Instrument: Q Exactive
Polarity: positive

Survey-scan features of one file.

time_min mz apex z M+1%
11.40 744.081 1.8e5 - -
11.40 134.049 1.7e5 - -
11.40 906.190 1.6e5 - -
11.40 135.042 1.1e5 - -
11.40 319.113 1.0e5 - -
11.40 134.052 9.2e4 - -
11.40 621.943 8.3e4 - -
11.40 766.466 6.3e4 - -
11.40 333.057 4.9e4 - -
11.42 376.072 4.6e5 - -
11.42 828.422 4.5e5 1 15
11.42 434.105 3.1e5 1 12
11.42 710.648 2.5e5 - -
11.42 828.756 1.9e5 - -
11.42 484.276 1.4e5 1 30
11.42 766.852 1.2e5 - -
11.42 134.005 1.0e5 - -
11.42 449.077 9.7e4 - -
11.42 240.059 7.8e4 - -
11.42 177.986 6.6e4 - -
11.42 176.990 6.5e4 - -
11.42 376.060 5.9e4 - -
11.42 261.037 5.7e4 - -
11.42 205.191 5.0e4 - -
11.45 710.505 3.5e5 - -
11.45 156.027 2.9e5 - -
11.45 431.102 2.8e5 - -
11.45 375.075 2.1e5 - -
11.45 377.068 2.0e5 - -
11.45 194.085 1.6e5 - -
11.45 244.190 1.0e5 - -
11.45 480.989 6.2e4 - -
11.45 483.015 5.9e4 - -
11.45 99.055 5.6e4 - -
11.47 993.305 2.6e5 - -
11.47 993.505 2.3e5 1 34
11.47 375.114 2.1e5 - -
11.47 178.041 1.4e5 - -
11.47 190.107 1.1e5 - -
11.47 223.105 9.8e4 - -
